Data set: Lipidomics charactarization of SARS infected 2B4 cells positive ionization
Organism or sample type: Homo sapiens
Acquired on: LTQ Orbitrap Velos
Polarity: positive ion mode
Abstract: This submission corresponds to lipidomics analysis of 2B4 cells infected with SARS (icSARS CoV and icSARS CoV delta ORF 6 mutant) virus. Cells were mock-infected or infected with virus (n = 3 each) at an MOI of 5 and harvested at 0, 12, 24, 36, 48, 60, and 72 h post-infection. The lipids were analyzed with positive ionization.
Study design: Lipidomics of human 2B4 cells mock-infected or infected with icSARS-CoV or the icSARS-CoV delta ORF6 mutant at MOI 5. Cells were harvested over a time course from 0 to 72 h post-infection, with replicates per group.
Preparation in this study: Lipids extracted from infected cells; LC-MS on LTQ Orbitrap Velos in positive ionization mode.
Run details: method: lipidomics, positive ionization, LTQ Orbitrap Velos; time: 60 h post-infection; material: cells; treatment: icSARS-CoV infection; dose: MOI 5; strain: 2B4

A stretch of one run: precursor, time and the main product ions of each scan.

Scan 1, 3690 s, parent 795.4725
m/e Int.
183.999 68
184.955 6
264.215 9
339.929 14
403.404 43
421.396 100
614.638 17
615.615 8
632.711 5
648.697 5
653.700 5
654.581 17
670.662 8
671.716 4
735.550 13
736.500 9
777.822 9
778.489 18

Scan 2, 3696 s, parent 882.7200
m/e Int.
184.014 100
184.990 15
283.061 5
286.993 4
551.531 10
591.447 12
622.611 18
623.619 5
741.765 20
795.495 5
823.698 17
826.651 5
864.682 8

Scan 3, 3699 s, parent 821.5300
m/e Int.
184.007 64
184.975 9
321.992 13
322.995 9
323.976 12
445.457 55
446.461 32
447.478 59
463.418 92
464.474 57
465.461 100
549.587 13
674.691 13
680.598 9
696.687 14
761.572 12
803.655 18
804.486 37

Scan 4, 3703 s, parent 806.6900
m/e Int.
184.031 100
184.995 21
186.032 7
420.321 8
446.414 4
535.484 5
665.685 6
682.712 37
683.764 4
747.514 8
788.722 5
806.695 5

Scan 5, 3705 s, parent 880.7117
m/e Int.
184.027 100
594.562 5
605.676 4
739.711 13
820.764 9
821.708 13

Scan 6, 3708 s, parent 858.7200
m/e Int.
183.971 100
184.989 18
696.692 11

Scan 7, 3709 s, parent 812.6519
m/e Int.
183.994 11
467.404 15
474.369 11
627.564 100
632.634 7
650.652 7
725.540 4
753.550 7
794.735 7
795.679 8

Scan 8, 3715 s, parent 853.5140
m/e Int.
146.981 19
164.008 5
184.073 100
185.077 6
479.481 17
647.633 6
669.616 6
670.641 4
793.605 9
794.609 6

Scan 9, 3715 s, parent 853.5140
m/e Int.
479.484 100
480.109 5
577.552 6
578.566 6
793.646 24
794.650 16
835.787 9
836.507 82

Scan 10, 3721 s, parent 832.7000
m/e Int.
183.995 100
184.972 21
186.011 4
691.676 30

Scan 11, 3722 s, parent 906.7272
m/e Int.
184.011 100
594.582 9
646.547 5
770.652 5
847.654 8
888.726 6

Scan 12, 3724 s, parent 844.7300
m/e Int.
183.981 100
184.965 11
659.622 7
682.714 5
703.661 46
825.810 9
826.747 25

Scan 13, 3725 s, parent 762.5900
m/e Int.
184.005 100
185.004 23
185.999 8
577.559 16
621.629 14

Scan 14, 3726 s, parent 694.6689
m/e Int.
184.061 14
185.082 6
309.290 7
311.296 9
676.679 100
677.373 9

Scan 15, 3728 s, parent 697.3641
m/e Int.
305.301 8
311.260 5
323.268 46
339.955 11
573.497 6
599.575 11
641.618 5
661.873 4
678.713 39
679.688 100
680.352 37

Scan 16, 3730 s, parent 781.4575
m/e Int.
339.967 14
389.375 40
390.355 4
392.273 4
393.293 4
407.384 100
640.588 7
656.789 5
721.590 6
722.600 5
763.321 4
764.395 29

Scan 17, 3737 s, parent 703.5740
m/e Int.
183.973 100
340.275 5
364.220 16
365.220 14
685.570 19

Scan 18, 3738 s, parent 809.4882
m/e Int.
183.983 22
339.956 11
417.411 45
435.418 100
625.586 5
749.507 26
750.542 15
792.235 23

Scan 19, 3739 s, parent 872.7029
m/e Int.
184.019 100
184.878 4
687.639 14
710.774 13

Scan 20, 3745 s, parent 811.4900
m/e Int.
183.998 35
339.955 16
342.014 10
417.433 46
418.441 38
419.453 41
435.437 100
436.461 88
437.450 98
630.641 55
631.657 31
648.634 25
649.643 14
751.560 40
752.553 25
792.916 8
793.569 20
794.449 41

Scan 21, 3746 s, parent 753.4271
m/e Int.
339.947 18
361.315 46
362.274 18
364.183 13
365.238 7
379.350 100
389.329 4
390.264 7
392.276 69
393.280 56
612.532 9
697.622 5
709.587 7
710.539 5
734.678 7
735.735 34
736.460 30

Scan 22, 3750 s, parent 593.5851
m/e Int.
113.090 12
127.079 16
141.071 23
155.085 30
169.103 28
183.126 30
197.166 36
211.183 30
225.170 30
239.163 30
257.218 9
281.239 61
297.243 45
309.298 15
319.332 57
337.295 100
575.471 8
584.861 13

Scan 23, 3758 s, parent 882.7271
m/e Int.
183.997 100
184.982 4
622.533 13
741.757 8
795.467 4
823.729 6

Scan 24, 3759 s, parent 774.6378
m/e Int.
184.006 100
184.904 5
385.243 4
390.262 12
633.589 16
731.526 8

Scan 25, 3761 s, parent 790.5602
m/e Int.
184.036 15
519.476 5
605.580 100
649.588 10

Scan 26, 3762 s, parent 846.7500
m/e Int.
184.017 100
184.997 12
661.630 14
827.803 6
828.767 11

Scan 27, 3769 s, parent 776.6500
m/e Int.
184.025 100
185.017 6
385.255 30
387.301 8
390.260 24
392.299 86
522.611 7
577.553 10
591.593 55
635.636 16
652.636 4
758.629 23

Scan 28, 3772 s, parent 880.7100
m/e Int.
183.998 100
579.547 9
594.484 4
607.550 7
621.522 7
739.709 17
793.678 6
820.657 5
821.719 22
837.619 8
862.649 5
863.650 8
880.718 25

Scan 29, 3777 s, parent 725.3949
m/e Int.
333.315 14
339.959 12
351.344 64
361.264 26
362.278 31
364.261 100
365.255 84
601.566 7
627.588 11
666.536 60
682.517 10
706.837 21
707.746 55
708.461 24

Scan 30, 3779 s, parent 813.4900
m/e Int.
184.002 76
207.951 6
419.504 5
436.525 4
437.449 9
474.456 5
475.348 5
606.587 5
627.578 8
628.564 100
632.630 5
650.669 6
714.577 4
715.626 5
753.526 11
754.550 5
795.719 21
796.625 4

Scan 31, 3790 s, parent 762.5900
m/e Int.
184.002 100
184.990 24
186.016 10
577.519 29
621.593 7

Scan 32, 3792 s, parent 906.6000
m/e Int.
184.039 71
283.094 7
594.525 6
605.622 5
633.617 9
646.614 12
723.923 5
765.979 6
770.737 13
821.673 13
824.694 6
846.782 7
847.681 100
888.826 6
889.838 9

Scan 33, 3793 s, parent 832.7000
m/e Int.
184.017 100
185.001 18
186.010 6
371.075 4
550.577 12
647.692 5
690.820 4
691.697 37
706.514 4
745.525 5
773.540 12
774.604 6
814.735 6
815.743 5

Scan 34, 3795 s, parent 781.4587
m/e Int.
184.016 10
339.968 15
389.395 40
392.356 8
393.297 7
407.388 100
420.319 6
421.394 5
509.508 10
510.546 7
627.552 6
640.628 8
656.681 6
721.489 18
722.505 13
763.822 14
764.497 23

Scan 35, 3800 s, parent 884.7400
m/e Int.
184.022 100
282.993 14
539.488 19
603.635 4
624.566 6
625.556 8
637.676 15
743.752 20
825.627 10
866.700 6
867.810 11
884.732 16

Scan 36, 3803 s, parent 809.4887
m/e Int.
183.998 8
339.965 11
417.432 42
435.422 100
684.697 6
749.528 11
750.519 9
792.315 19

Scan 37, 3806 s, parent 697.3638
m/e Int.
323.298 18
339.957 4
678.695 55
679.705 100
680.428 17

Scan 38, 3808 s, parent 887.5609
m/e Int.
184.073 79
185.076 18
186.077 4
283.018 100
605.548 18

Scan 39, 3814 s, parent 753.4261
m/e Int.
339.987 18
361.328 46
362.251 18
364.263 10
379.369 100
392.305 60
393.299 59
453.396 9
454.399 10
480.511 11
482.426 9
496.494 9
508.484 11
536.505 8
578.570 14
612.599 11
735.753 37
736.515 34

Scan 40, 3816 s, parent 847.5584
m/e Int.
184.001 75
184.999 12
321.918 14
473.495 68
491.479 100
662.633 7
828.729 8
829.857 9
830.585 9

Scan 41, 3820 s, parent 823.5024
m/e Int.
184.017 27
292.326 4
339.949 13
431.439 51
449.461 100
495.468 4
523.573 6
549.484 11
550.496 6
551.527 13
552.582 6
642.682 6
682.609 5
763.610 6
764.575 6
805.888 10
806.558 13

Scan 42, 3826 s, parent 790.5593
m/e Int.
184.040 13
521.499 6
605.578 100
649.601 14

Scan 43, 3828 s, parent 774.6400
m/e Int.
184.015 100
184.891 4
385.277 4
390.254 12
633.577 15
731.514 9

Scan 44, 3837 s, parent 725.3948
m/e Int.
333.390 10
339.985 11
351.347 53
361.263 28
362.265 28
364.251 100
365.241 82
601.597 5
627.577 13
666.519 63
682.519 7
706.803 44
707.693 62
708.412 32

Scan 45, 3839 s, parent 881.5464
m/e Int.
183.995 5
507.531 100
508.178 5
821.707 5
863.912 10
864.571 79

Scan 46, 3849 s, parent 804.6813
m/e Int.
184.000 100
522.529 9
533.452 11
547.479 6
549.479 8
605.582 28
663.646 5
745.440 4
786.687 9
787.712 8

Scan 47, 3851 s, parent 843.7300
m/e Int.
184.002 41
392.266 7
495.447 23
496.451 24
505.238 8
521.476 29
522.469 38
569.459 7
570.487 14
572.487 6
576.510 8
597.502 16
598.504 31
625.540 8
626.560 17
808.703 6
825.748 36
826.725 100

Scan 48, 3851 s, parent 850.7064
m/e Int.
95.085 4
109.101 4
121.101 4
184.073 100
551.502 6
577.518 12

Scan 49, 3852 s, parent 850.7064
m/e Int.
184.020 20
521.440 7
549.496 13
551.510 69
563.656 9
577.522 82
578.586 6
579.627 25
605.616 7
651.602 29
665.595 9
709.631 35
763.613 10
791.709 30
792.718 12
815.724 23
832.408 16
833.688 100

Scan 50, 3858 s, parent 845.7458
m/e Int.
184.031 100
184.980 5
576.570 7
660.618 8
827.738 19
828.734 16

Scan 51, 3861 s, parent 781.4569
m/e Int.
184.026 13
339.952 14
389.411 40
390.328 5
392.331 13
393.347 8
407.412 100
420.393 7
421.331 6
510.441 4
627.639 7
640.627 11
656.763 5
657.622 5
721.542 17
722.511 19
763.849 15
764.493 25

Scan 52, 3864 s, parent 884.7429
m/e Int.
184.009 100
184.914 4
283.083 10
537.441 7
624.524 5
625.530 9
866.649 6
867.698 7

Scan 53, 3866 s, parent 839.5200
m/e Int.
340.070 12
341.012 10
342.048 8
445.456 48
446.482 31
447.464 59
463.483 87
464.474 62
465.488 100
564.619 8
654.506 40
658.725 9
659.747 9
676.701 7
779.638 15
780.606 20
821.672 12
822.586 35

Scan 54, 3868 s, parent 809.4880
m/e Int.
183.992 51
339.950 14
417.413 43
435.410 100
536.561 6
537.572 15
538.499 13
549.484 7
550.513 6
625.564 8
628.575 8
629.637 7
684.675 11
685.757 6
749.519 71
750.522 42
791.778 9
792.513 22

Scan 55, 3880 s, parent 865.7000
m/e Int.
197.009 95
197.985 49
613.565 15
655.595 18
668.657 17
669.638 39
680.631 14
681.613 20
715.555 14
741.680 15
769.638 15
783.692 29
806.696 43
809.649 16
833.699 76
834.693 27
847.718 51
865.703 100

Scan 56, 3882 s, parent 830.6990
m/e Int.
184.020 100
575.541 7
668.690 11
689.680 53
813.731 11

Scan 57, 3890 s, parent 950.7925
m/e Int.
605.607 30
622.622 63
631.405 48
646.676 58
649.486 30
651.585 70
665.533 27
668.438 48
673.669 42
722.556 37
814.763 28
819.666 30
837.269 37
865.900 50
890.447 38
914.972 31
932.523 31
933.758 100

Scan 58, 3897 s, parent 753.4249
m/e Int.
339.964 15
361.305 50
362.266 25
364.240 18
365.213 13
379.383 91
389.371 4
390.318 10
391.290 5
392.269 100
393.286 96
612.578 21
694.479 6
709.594 5
710.594 6
735.562 49
736.434 33

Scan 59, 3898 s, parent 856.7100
m/e Int.
184.008 100
509.484 16
535.484 41
537.533 5
571.599 5
583.439 8
589.540 5
597.565 11
599.618 5
611.520 12
715.742 7
769.569 7
796.663 11
797.591 11
821.853 6
838.856 4
839.748 56

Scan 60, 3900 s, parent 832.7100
m/e Int.
183.993 100
184.985 6
533.466 7
535.468 7
547.485 14
561.485 27
575.592 4
601.619 4
691.688 9
706.530 6
773.518 5
815.730 13

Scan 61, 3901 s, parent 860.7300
m/e Int.
183.996 100
184.982 24
186.051 6
282.950 9
474.441 4
578.594 5
589.485 5
600.575 8
675.580 5
719.763 5
843.835 8

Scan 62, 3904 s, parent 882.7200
m/e Int.
184.010 12
313.290 8
535.494 35
549.506 5
561.516 28
563.534 6
583.514 6
597.553 22
609.674 6
611.491 15
622.523 6
623.517 13
625.549 7
637.557 21
823.741 17
847.697 6
865.761 100
882.717 7

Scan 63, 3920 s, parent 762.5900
m/e Int.
184.032 100
185.013 23
186.015 8
577.544 30
621.658 5

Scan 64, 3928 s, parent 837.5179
m/e Int.
184.037 11
339.965 9
445.472 51
463.482 100
555.456 5
563.522 6
564.604 6
565.516 8
566.602 5
577.499 6
581.497 5
583.494 6
651.578 8
652.560 71
777.664 12
778.649 43
819.765 8
820.623 11

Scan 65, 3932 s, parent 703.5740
m/e Int.
184.033 100
364.249 13
365.267 11
685.598 20

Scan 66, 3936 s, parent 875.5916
m/e Int.
321.894 10
501.537 75
519.525 100
571.461 7
575.584 9
576.560 18
593.539 8
602.676 5
603.577 5
604.583 12
618.471 9
619.592 9
621.576 6
646.486 9
647.642 13
690.647 14
857.603 5
858.727 26

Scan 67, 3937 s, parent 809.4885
m/e Int.
183.995 52
339.972 13
417.415 41
435.419 100
523.595 11
535.479 23
536.497 28
537.476 31
538.472 28
549.481 13
550.516 16
551.504 15
552.490 14
563.539 14
749.508 57
750.523 40
791.805 18
792.647 25

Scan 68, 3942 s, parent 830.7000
m/e Int.
183.999 100
184.890 4
668.679 15
689.684 61
771.541 6

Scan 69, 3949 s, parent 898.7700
m/e Int.
549.513 8
550.509 23
551.516 22
575.536 5
576.528 14
577.535 15
598.519 11
599.514 14
624.530 7
625.522 10
626.564 9
627.546 12
652.557 9
653.560 14
863.755 5
881.111 4
881.775 100

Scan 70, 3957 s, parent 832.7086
m/e Int.
184.017 100
184.892 6
523.503 10
533.468 11
535.494 10
547.521 10
549.517 9
559.482 18
561.511 20
563.508 12
573.541 7
575.529 16
577.560 15
587.532 11
603.630 5
797.743 7
815.690 29

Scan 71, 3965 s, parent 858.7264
m/e Int.
184.015 100
535.570 4
549.518 8
559.507 9
561.473 5
563.600 7
573.521 7
577.552 20
585.508 9
587.539 7
589.549 6
599.513 4
601.542 6
603.569 7
823.790 5
841.772 35

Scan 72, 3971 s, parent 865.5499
m/e Int.
339.986 11
473.486 62
491.490 100
848.400 12

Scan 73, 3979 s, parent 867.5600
m/e Int.
339.950 13
341.036 7
342.017 9
473.511 51
474.531 33
475.523 64
491.528 78
492.514 51
493.526 100
782.664 15
807.669 4
808.765 10
849.771 8
850.628 23

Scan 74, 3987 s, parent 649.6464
m/e Int.
141.135 22
155.065 34
169.153 29
183.201 35
197.138 42
211.155 36
225.182 33
239.199 60
253.216 47
267.246 35
281.335 23
297.223 65
337.323 73
375.391 92
393.419 100
593.420 21
631.631 46
632.658 21
